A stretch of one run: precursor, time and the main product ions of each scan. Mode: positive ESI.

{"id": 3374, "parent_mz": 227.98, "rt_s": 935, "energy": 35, "data": {"187.01": 100,"210.13": 12,"211.14": 8,"204.95": 7,"212.17": 7,"166.07": 5,"88.07": 5,"209.15": 5,"165.12": 4,"218.94": 4,"172.13": 4,"183.87": 3,"200.15": 3,"102.30": 3,"163.16": 3,"213.03": 3}}

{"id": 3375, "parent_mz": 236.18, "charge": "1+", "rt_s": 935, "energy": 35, "data": {"166.07": 100,"86.13": 49,"87.22": 25,"151.16": 9}}

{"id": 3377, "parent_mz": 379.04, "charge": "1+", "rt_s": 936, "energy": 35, "data": {"310.96": 100,"309.97": 34}}

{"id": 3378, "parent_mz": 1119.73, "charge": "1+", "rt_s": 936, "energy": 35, "data": {"942.83": 100}}

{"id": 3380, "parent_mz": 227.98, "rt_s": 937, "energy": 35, "data": {"187.04": 100,"210.16": 12,"209.29": 11,"212.15": 10,"211.17": 8,"88.22": 7,"166.25": 7,"165.16": 6,"102.04": 5,"204.94": 5,"218.64": 5,"171.06": 5,"192.26": 5,"140.29": 4,"95.18": 4,"116.18": 4,"200.13": 3,"207.64": 3,"130.33": 3}}

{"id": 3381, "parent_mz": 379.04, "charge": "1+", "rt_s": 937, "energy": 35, "data": {"310.95": 100,"310.05": 39}}

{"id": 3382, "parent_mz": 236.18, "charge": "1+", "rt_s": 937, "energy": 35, "data": {"166.19": 100,"86.12": 46,"87.14": 23,"151.06": 9}}

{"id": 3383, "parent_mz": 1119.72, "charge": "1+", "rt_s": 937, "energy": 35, "data": {"1101.44": 100,"1031.36": 20}}

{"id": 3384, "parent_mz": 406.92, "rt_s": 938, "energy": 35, "data": {"365.84": 100,"383.46": 22,"316.97": 3,"392.05": 3}}

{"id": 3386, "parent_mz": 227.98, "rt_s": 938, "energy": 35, "data": {"186.94": 100,"210.17": 16,"209.20": 9,"88.31": 8,"211.08": 6,"212.06": 6,"207.25": 5,"130.38": 5,"205.07": 4,"191.31": 4,"166.17": 4,"165.34": 4,"181.98": 4,"204.37": 3}}

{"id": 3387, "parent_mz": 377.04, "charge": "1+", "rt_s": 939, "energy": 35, "data": {"308.97": 100,"307.96": 33}}

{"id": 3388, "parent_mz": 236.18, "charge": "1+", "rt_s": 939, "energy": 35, "data": {"166.11": 100,"86.10": 46,"87.13": 26,"151.07": 8,"221.21": 4}}

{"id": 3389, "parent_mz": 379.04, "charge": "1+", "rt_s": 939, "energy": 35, "data": {"310.97": 100,"309.98": 31}}

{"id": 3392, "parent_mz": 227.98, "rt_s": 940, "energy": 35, "data": {"187.01": 100,"209.27": 10,"210.10": 9,"200.08": 6,"212.08": 6,"166.19": 6,"102.19": 6,"165.13": 4,"88.13": 4,"109.12": 4,"175.27": 3,"205.03": 3,"183.72": 3}}

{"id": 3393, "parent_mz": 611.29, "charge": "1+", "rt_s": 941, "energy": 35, "data": {"449.20": 100,"398.20": 93,"397.24": 46,"448.20": 42,"578.25": 30,"450.27": 21,"399.22": 21,"437.18": 14,"366.21": 12,"369.14": 12,"195.19": 12,"579.34": 10,"196.13": 8,"436.25": 7,"365.24": 6,"368.11": 6,"236.16": 6,"237.18": 4,"592.34": 4,"593.27": 3,"367.16": 3}}

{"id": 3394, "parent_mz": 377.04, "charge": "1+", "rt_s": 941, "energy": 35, "data": {"308.92": 100,"307.91": 34}}

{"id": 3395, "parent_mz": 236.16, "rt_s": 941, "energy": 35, "data": {"166.08": 100,"86.13": 48,"87.22": 24,"151.17": 8,"221.01": 4}}

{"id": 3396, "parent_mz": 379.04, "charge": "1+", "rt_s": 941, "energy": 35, "data": {"310.94": 100,"309.97": 36}}

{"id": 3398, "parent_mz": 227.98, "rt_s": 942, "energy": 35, "data": {"186.93": 100,"210.12": 18,"209.23": 16,"205.00": 6,"102.06": 6,"88.11": 6,"193.13": 5,"166.02": 5,"211.05": 5,"212.06": 5,"199.95": 5,"208.01": 4,"139.10": 4,"149.31": 3,"128.23": 3}}

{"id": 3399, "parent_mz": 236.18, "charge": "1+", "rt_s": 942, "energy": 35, "data": {"166.09": 100,"86.12": 49,"87.22": 26,"151.09": 8,"221.13": 4}}

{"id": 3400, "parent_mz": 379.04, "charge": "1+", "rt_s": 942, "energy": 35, "data": {"310.94": 100,"309.99": 33}}

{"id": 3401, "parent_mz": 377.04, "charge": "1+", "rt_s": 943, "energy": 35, "data": {"309.03": 100,"308.00": 30}}

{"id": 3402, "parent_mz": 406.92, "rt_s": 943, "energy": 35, "data": {"365.89": 100,"383.68": 20,"365.15": 12,"382.92": 7}}

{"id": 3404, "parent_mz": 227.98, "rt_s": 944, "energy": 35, "data": {"186.98": 100,"210.09": 18,"205.08": 12,"209.12": 12,"102.18": 10,"116.18": 9,"200.20": 8,"88.11": 7,"197.57": 6,"185.28": 6,"156.18": 5,"198.92": 5,"121.12": 5,"183.56": 4,"171.15": 4,"165.34": 4,"191.27": 4,"212.15": 4,"134.24": 4,"142.92": 4,"208.42": 4,"166.08": 3,"182.07": 3,"193.33": 3,"135.18": 3}}

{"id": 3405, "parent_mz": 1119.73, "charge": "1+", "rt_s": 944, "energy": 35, "data": {"801.58": 100,"988.34": 72,"887.98": 65,"485.31": 39}}

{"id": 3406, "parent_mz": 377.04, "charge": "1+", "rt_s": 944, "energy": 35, "data": {"308.95": 100,"307.97": 31}}

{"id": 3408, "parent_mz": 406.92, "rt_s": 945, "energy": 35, "data": {"365.84": 100,"383.67": 19,"382.81": 8,"388.09": 4,"316.79": 3}}

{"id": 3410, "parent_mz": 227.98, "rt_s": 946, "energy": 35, "data": {"187.07": 100,"210.12": 6,"212.13": 4,"102.21": 3,"209.25": 3,"199.61": 3,"88.18": 3,"205.09": 3}}

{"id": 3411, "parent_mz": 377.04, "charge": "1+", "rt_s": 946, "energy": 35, "data": {"309.01": 100,"308.05": 32}}

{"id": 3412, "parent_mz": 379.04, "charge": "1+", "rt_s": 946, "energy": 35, "data": {"310.98": 100,"309.96": 30}}

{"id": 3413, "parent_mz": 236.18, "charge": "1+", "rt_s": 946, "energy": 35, "data": {"166.13": 100,"86.13": 50,"87.16": 26,"151.09": 9,"221.10": 3}}

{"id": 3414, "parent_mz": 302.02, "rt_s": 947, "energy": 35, "data": {"260.81": 100,"278.68": 25}}

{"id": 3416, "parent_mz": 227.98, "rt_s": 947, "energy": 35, "data": {"186.89": 100,"210.08": 13,"88.18": 7,"204.93": 7,"209.16": 5,"116.16": 5,"200.16": 4,"211.26": 3,"195.33": 3,"102.34": 3}}

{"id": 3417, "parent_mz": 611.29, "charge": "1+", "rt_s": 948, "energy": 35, "data": {"449.27": 100,"398.28": 97,"397.36": 54,"448.22": 41,"578.21": 33,"450.27": 22,"399.34": 18,"437.18": 15,"195.12": 14,"366.22": 14,"369.26": 10,"579.33": 9,"368.34": 7,"365.19": 7,"236.19": 6,"436.22": 6,"196.18": 6,"593.24": 4,"237.30": 4,"435.35": 4,"438.21": 3}}

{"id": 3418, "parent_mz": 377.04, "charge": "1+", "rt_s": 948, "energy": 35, "data": {"308.96": 100,"307.96": 37}}

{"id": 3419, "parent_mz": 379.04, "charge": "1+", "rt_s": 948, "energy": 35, "data": {"310.92": 100,"309.92": 38}}

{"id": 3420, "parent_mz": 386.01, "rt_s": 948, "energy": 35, "data": {"370.95": 100,"350.07": 72,"352.93": 69,"354.94": 44,"367.99": 37,"339.00": 14,"367.37": 14,"370.08": 14,"338.02": 12,"372.68": 4,"351.96": 4}}

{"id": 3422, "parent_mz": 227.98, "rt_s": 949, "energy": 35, "data": {"186.94": 100,"209.97": 7,"204.92": 6,"211.04": 4,"102.08": 3}}

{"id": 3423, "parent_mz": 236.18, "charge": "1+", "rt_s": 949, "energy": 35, "data": {"166.19": 100,"86.09": 43,"87.17": 26,"151.14": 10,"221.11": 3}}

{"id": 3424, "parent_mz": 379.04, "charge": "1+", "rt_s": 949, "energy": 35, "data": {"310.97": 100,"309.99": 37}}

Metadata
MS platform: LTQ-FT (Thermo Fisher Scientific)
Sample: blank injection
Project: Comaparaive metabolite analysis of three Allium species
Repository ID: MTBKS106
